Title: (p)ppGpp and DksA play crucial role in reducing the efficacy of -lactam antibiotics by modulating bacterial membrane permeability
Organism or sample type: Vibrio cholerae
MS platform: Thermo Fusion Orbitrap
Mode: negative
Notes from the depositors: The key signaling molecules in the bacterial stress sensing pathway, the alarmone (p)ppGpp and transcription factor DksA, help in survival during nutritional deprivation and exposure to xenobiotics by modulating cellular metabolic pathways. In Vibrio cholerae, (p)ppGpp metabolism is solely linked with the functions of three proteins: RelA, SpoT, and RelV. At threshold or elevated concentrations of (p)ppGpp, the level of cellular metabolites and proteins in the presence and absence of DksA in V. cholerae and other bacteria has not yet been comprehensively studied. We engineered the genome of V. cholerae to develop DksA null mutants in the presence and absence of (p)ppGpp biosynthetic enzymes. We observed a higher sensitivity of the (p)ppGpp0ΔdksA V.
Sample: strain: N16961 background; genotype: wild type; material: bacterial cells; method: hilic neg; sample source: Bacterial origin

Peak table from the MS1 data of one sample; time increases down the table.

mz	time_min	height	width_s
137.9178	6.58	7.0e3	16
265.1481	6.58	6.4e3	43
208.9346	6.58	6.3e3	35
368.8536	6.58	5.0e3	18
614.6781	6.58	4.7e3	11
310.8306	6.58	4.7e3	11
404.8123	6.61	2.5e4	34
252.1300	6.61	2.1e4	7
274.1775	6.61	1.4e4	9
502.7895	6.61	1.4e4	27
378.2280	6.61	1.4e4	30
282.7908	6.61	1.3e4	28
180.8400	6.61	1.2e4	30
366.7911	6.61	1.1e4	30
214.1561	6.61	7.8e3	7
372.8644	6.61	6.5e3	14
554.6747	6.61	6.4e3	23
562.7453	6.61	5.9e3	32
312.1723	6.61	5.5e3	46
526.8340	6.64	1.1e4	53
462.7710	6.64	8.9e3	34
488.8131	6.64	8.4e3	28
382.8865	6.64	5.2e3	39
252.9055	6.64	5.2e3	27
115.0399	6.67	4.4e4	69
258.0386	6.67	1.3e4	16
284.7880	6.67	9.5e3	34
420.7212	6.67	8.5e3	34
584.7925	6.67	7.7e3	32
124.0402	6.67	7.3e3	60
291.0275	6.67	5.3e3	50
341.1091	6.70	2.7e4	11
601.1392	6.70	2.4e4	7
549.1675	6.70	1.9e4	9
541.1354	6.70	1.8e4	7
185.1183	6.70	1.4e4	119
239.0167	6.70	7.1e3	9
274.1411	6.70	6.0e3	7
663.4803	6.70	5.3e3	7
161.0454	6.73	2.4e4	11
661.1605	6.73	1.9e4	7
628.1543	6.73	1.3e4	7
637.1157	6.73	9.2e3	7
480.7423	6.73	8.0e3	37
143.9913	6.73	6.7e3	30
221.0668	6.73	5.9e3	35
608.8373	6.73	5.7e3	34
356.7235	6.73	5.6e3	32
127.0763	6.73	5.2e3	55
167.8775	6.76	1.9e4	85
486.8155	6.76	1.2e4	35
404.7470	6.76	6.6e3	35
576.7220	6.76	5.7e3	28
328.8173	6.79	1.0e4	37
262.8456	6.79	8.2e3	34
103.0399	6.79	7.8e3	58
524.7719	6.79	7.7e3	46
504.7870	6.79	7.6e3	25
578.7195	6.79	6.6e3	28
586.7902	6.79	6.3e3	34
102.9566	6.79	6.2e3	32
560.7480	6.79	6.0e3	28
119.0249	6.79	5.4e3	27
123.0562	6.79	5.0e3	28
391.0211	6.82	1.1e4	43
91.0300	6.82	1.1e4	78
510.8599	6.82	7.6e3	35
272.8381	6.82	5.9e3	32
622.7494	6.82	5.7e3	34
132.9000	6.82	5.7e3	39
212.8741	6.82	5.4e3	30
380.8894	6.82	5.3e3	30
624.7462	6.82	5.1e3	27
93.0092	6.82	5.1e3	43
240.7982	6.82	4.9e3	18
550.8137	6.82	4.9e3	28
223.0824	6.82	4.6e3	35
326.1879	6.82	4.6e3	32
115.0399	6.85	4.3e4	32
159.9652	6.85	1.6e4	41
246.8143	6.85	1.2e4	35
117.0556	6.85	8.5e3	117
430.8549	6.85	7.2e3	53
298.9319	6.85	5.8e3	11
108.0211	6.85	5.1e3	60
273.0319	6.88	2.1e4	7
160.9113	6.88	9.0e3	53
600.7667	6.88	8.6e3	34
452.8365	6.88	7.1e3	23
322.7442	6.88	6.4e3	18
123.0086	6.88	5.3e3	51
167.9832	6.88	5.0e3	34
163.0763	6.88	4.6e3	32
171.0661	6.88	4.6e3	28
171.8742	6.91	6.5e3	64
156.0012	6.91	5.3e3	30
112.9991	6.91	4.6e3	23
701.1917	6.93	3.7e4	7
227.0441	6.93	2.9e4	7
763.1921	6.93	1.5e4	7
823.2133	6.93	1.4e4	7
178.8404	6.93	1.2e4	57
300.9767	6.93	8.8e3	9
325.0211	6.93	8.5e3	9
230.8403	6.93	7.6e3	32
343.9950	6.93	7.4e3	12
132.0566	6.93	5.5e3	23
112.0402	6.93	4.9e3	44
120.0565	6.93	4.6e3	35
138.0420	6.93	4.6e3	12
396.9088	6.93	4.6e3	28
246.8717	6.93	4.6e3	27
336.8879	6.93	4.5e3	18
278.9293	6.96	2.2e4	32
143.9155	6.96	1.1e4	50
99.0086	6.96	7.7e3	67
232.8374	6.96	7.2e3	21
330.8146	6.96	6.8e3	37
90.9357	6.96	6.6e3	35
360.9325	6.96	6.0e3	19
213.1497	6.96	5.7e3	69
100.0038	6.96	5.2e3	43
136.0402	6.96	5.0e3	74
118.9694	6.99	2.2e4	35
176.8433	6.99	1.9e4	46
254.8848	6.99	1.7e4	35
236.9186	6.99	1.4e4	21
174.9924	6.99	1.3e4	46
310.8514	6.99	1.0e4	23
228.8481	6.99	9.3e3	35
368.8931	6.99	8.7e3	30
256.8821	6.99	6.5e3	19
141.0920	6.99	5.8e3	50
153.0304	6.99	5.8e3	133
360.8227	6.99	5.6e3	28
136.9226	6.99	5.4e3	34
434.8649	6.99	5.3e3	11
352.9971	6.99	4.9e3	34
136.9910	6.99	4.8e3	23
101.0243	7.02	4.7e4	23
99.0062	7.02	2.2e4	34
178.8429	7.02	1.6e4	53
344.7912	7.02	1.6e4	41
346.7887	7.02	1.3e4	39
180.8400	7.02	9.8e3	14
94.9804	7.02	9.0e3	19
270.9162	7.02	8.8e3	28
248.8114	7.02	8.3e3	34
158.9116	7.02	8.2e3	64
432.8728	7.02	8.1e3	25
344.8487	7.02	7.4e3	25
408.8282	7.02	7.4e3	18
378.8855	7.02	6.0e3	23
526.7690	7.02	5.9e3	32
318.8644	7.02	5.6e3	27
136.9415	7.02	5.5e3	41
110.0246	7.02	5.4e3	55
270.8588	7.05	3.5e4	37
376.9063	7.05	1.8e4	18
134.9255	7.05	1.6e4	25
370.8333	7.05	1.6e4	23
109.0406	7.05	1.5e4	73
326.8252	7.05	1.2e4	28
334.8958	7.05	1.1e4	23
370.8150	7.05	1.1e4	16
548.8164	7.05	9.6e3	53
328.8227	7.05	7.3e3	16
542.7431	7.05	7.1e3	37
118.0409	7.05	7.0e3	204
372.8127	7.05	6.6e3	32
125.0355	7.05	6.5e3	67
354.8202	7.05	6.4e3	37
602.7641	7.05	6.0e3	28
168.9805	7.05	5.5e3	21
460.7970	7.05	5.4e3	18
161.9445	7.05	5.3e3	30
97.0405	7.05	5.2e3	48
83.0249	7.08	2.5e4	319
334.8385	7.08	2.4e4	7
160.9492	7.08	2.2e4	9
236.8613	7.08	1.8e4	11
432.8154	7.08	1.7e4	12
272.8562	7.08	1.6e4	32
530.7925	7.08	1.4e4	11
468.8102	7.08	1.3e4	11
424.8023	7.08	1.0e4	9
434.8135	7.08	9.0e3	7
522.7794	7.08	8.6e3	11
620.7562	7.08	7.4e3	11
468.7922	7.08	7.2e3	23
506.7479	7.08	7.2e3	12
568.7668	7.08	6.9e3	11
298.8806	7.08	6.3e3	14
336.8366	7.08	6.2e3	14
114.9802	7.11	4.5e4	14
296.8824	7.11	2.6e4	14
448.8468	7.11	2.4e4	12
564.7898	7.11	1.9e4	12
224.1657	7.11	1.6e4	48
566.7875	7.11	1.4e4	12
396.8576	7.11	1.2e4	14
664.7649	7.11	1.1e4	14
144.9543	7.11	9.5e3	14
624.8108	7.11	9.3e3	14
494.8346	7.11	8.3e3	11
628.7690	7.11	8.1e3	11
648.7510	7.11	7.9e3	9
550.7743	7.11	7.0e3	9
336.8540	7.11	6.7e3	11
630.7850	7.11	6.0e3	7
160.9679	7.11	5.6e3	11
120.9276	7.11	5.4e3	46
272.8744	7.11	5.1e3	14
664.7470	7.11	5.1e3	9
568.7853	7.11	4.6e3	11
134.9433	7.14	4.5e4	51
280.8876	7.14	4.0e4	11
156.9658	7.14	2.9e4	14
286.8901	7.14	2.9e4	14
156.9671	7.14	2.7e4	11
156.9708	7.14	2.3e4	7
156.4683	7.14	2.3e4	9
157.5158	7.14	2.3e4	7
590.8138	7.14	2.0e4	11
157.0134	7.14	2.0e4	11
118.9306	7.14	1.9e4	44
157.0113	7.14	1.8e4	9
786.7678	7.14	1.5e4	9
644.8009	7.14	1.2e4	11
288.8875	7.14	1.2e4	12
788.7656	7.14	1.1e4	7
536.8631	7.14	9.3e3	7
282.9032	7.14	8.8e3	7
690.7889	7.14	8.7e3	9
264.9609	7.14	8.5e3	18
592.8307	7.14	8.4e3	7
772.7519	7.14	8.2e3	7
646.7961	7.14	8.1e3	19
157.1066	7.14	7.9e3	9
468.8285	7.14	6.4e3	9
580.8211	7.14	6.0e3	9
314.9803	7.14	6.0e3	25
100.9645	7.14	5.7e3	7
378.8646	7.17	4.6e4	11
574.8187	7.17	4.2e4	9
328.9006	7.17	4.0e4	9
672.7960	7.17	3.9e4	9
646.8764	7.17	3.9e4	9
438.9044	7.17	3.8e4	7
119.0168	7.17	3.8e4	7
452.9015	7.17	3.8e4	7
476.8417	7.17	3.4e4	9
550.8786	7.17	3.3e4	9
604.8657	7.17	3.2e4	9
784.7885	7.17	3.1e4	9
324.9138	7.17	3.0e4	7
139.9755	7.17	3.0e4	9
648.8556	7.17	2.9e4	9
396.8940	7.17	2.8e4	9
384.8671	7.17	2.7e4	12
298.9170	7.17	2.5e4	9
426.8776	7.17	2.2e4	7
482.8440	7.17	2.1e4	11
330.8982	7.17	2.1e4	9
786.7863	7.17	2.0e4	7
576.8168	7.17	2.0e4	9
770.7734	7.17	1.9e4	7
688.7907	7.17	1.9e4	9
434.9483	7.17	1.9e4	11
156.4703	7.17	1.7e4	9
674.7938	7.17	1.6e4	9
606.8636	7.17	1.6e4	7
546.8238	7.17	1.6e4	9
354.9245	7.17	1.5e4	9
157.5138	7.17	1.5e4	9
650.8535	7.17	1.5e4	9
386.8648	7.17	1.4e4	11
380.8627	7.17	1.3e4	9
412.9077	7.17	1.2e4	7
552.8764	7.17	1.2e4	7
160.9930	7.17	1.2e4	9
143.9704	7.17	1.2e4	9
478.8394	7.17	1.1e4	9
187.0014	7.17	1.1e4	5
634.8399	7.17	1.1e4	7
230.9235	7.17	1.1e4	9
484.8417	7.17	1.1e4	11
282.8857	7.17	1.0e4	9
212.9574	7.17	1.0e4	9
380.8802	7.17	1.0e4	7
226.9367	7.17	9.4e3	9
454.8995	7.17	8.9e3	7
690.8080	7.17	8.2e3	7
438.8859	7.17	7.8e3	7
560.8028	7.17	7.8e3	7
256.9473	7.17	7.7e3	7
674.7750	7.17	6.9e3	7
370.8515	7.17	6.7e3	14
592.8120	7.17	6.5e3	9
532.9255	7.17	5.9e3	9
372.8489	7.17	5.4e3	9
826.7028	7.17	4.9e3	9
762.7418	7.17	4.5e3	11
157.0158	7.20	2.9e4	7
492.8368	7.20	2.0e4	12
662.7672	7.20	1.5e4	11
742.7785	7.20	8.8e3	9
450.8448	7.20	8.6e3	9
576.7979	7.20	6.1e3	9
666.7440	7.20	5.6e3	11
626.8092	7.20	5.0e3	11
238.8769	7.20	4.6e3	11
133.0141	7.23	4.3e4	5
392.9376	7.23	3.8e4	5
376.9063	7.23	3.5e4	5
474.8832	7.23	2.5e4	5
116.9594	7.23	1.8e4	5
572.8604	7.23	1.8e4	14
169.8771	7.23	1.8e4	73
490.9147	7.23	1.7e4	12
670.8375	7.23	1.4e4	11
378.9219	7.23	8.1e3	9
394.9359	7.23	7.0e3	12
224.9784	7.26	2.4e4	7
240.9922	7.26	1.6e4	7
196.9943	7.29	1.9e4	9
428.9771	7.29	1.9e4	16
178.9726	7.32	3.8e4	21
232.9656	7.32	1.7e4	16
712.9637	7.32	1.5e4	14
104.9537	7.32	1.1e4	14
140.9991	7.35	4.1e4	12
102.9567	7.35	2.8e4	16
320.9712	7.35	2.7e4	18
348.9664	7.35	2.6e4	12
84.9905	7.35	2.5e4	18
260.9760	7.35	2.5e4	14
550.9495	7.35	2.4e4	12
143.9912	7.35	2.4e4	25
248.9869	7.35	1.9e4	14
140.9784	7.35	1.8e4	11
538.9649	7.35	1.8e4	9
386.9431	7.35	1.7e4	16
666.9425	7.35	1.6e4	11
171.0275	7.35	1.5e4	14
141.0498	7.35	1.3e4	9
567.9862	7.35	1.2e4	11
141.0462	7.35	1.2e4	11
141.0592	7.35	1.2e4	12
362.9882	7.35	8.2e3	14
791.9830	7.38	3.9e4	7
141.1149	7.38	3.8e4	14
632.9520	7.38	3.7e4	9
682.9742	7.38	3.6e4	9
620.9682	7.38	3.6e4	9
304.9570	7.38	3.4e4	9
368.9769	7.38	3.4e4	16
577.0096	7.38	3.4e4	11
714.9550	7.38	3.3e4	11
314.9688	7.38	3.2e4	14
364.9610	7.38	3.0e4	12
598.9551	7.38	3.0e4	14
600.9705	7.38	2.8e4	11
796.9569	7.38	2.8e4	9
885.9643	7.38	2.7e4	9
748.9457	7.38	2.7e4	11
830.9491	7.38	2.7e4	7
545.9728	7.38	2.6e4	11
579.9668	7.38	2.6e4	9
606.9707	7.38	2.6e4	9
912.9518	7.38	2.5e4	9
266.9631	7.38	2.5e4	11
402.9745	7.38	2.4e4	14
316.9844	7.38	2.4e4	12
647.9722	7.38	2.3e4	9
802.9541	7.38	2.3e4	9
468.9462	7.38	2.3e4	12
784.9753	7.38	2.2e4	7
639.9564	7.38	2.2e4	9
484.9775	7.38	2.1e4	11
222.9787	7.38	2.1e4	11
640.9648	7.38	2.1e4	9
628.4777	7.38	1.9e4	9
720.9506	7.38	1.9e4	11
430.9692	7.38	1.8e4	11
755.9542	7.38	1.8e4	9
688.9741	7.38	1.8e4	9
398.9877	7.38	1.7e4	9
587.4762	7.38	1.7e4	9
512.9866	7.38	1.7e4	9
436.9643	7.38	1.6e4	12
446.9641	7.38	1.6e4	12
480.9906	7.38	1.6e4	7
504.9712	7.38	1.6e4	9
635.9632	7.38	1.5e4	7
546.9628	7.38	1.4e4	9
553.0116	7.38	1.3e4	9
464.9594	7.38	1.1e4	7
786.9224	7.38	1.0e4	14
382.9561	7.38	9.4e3	11
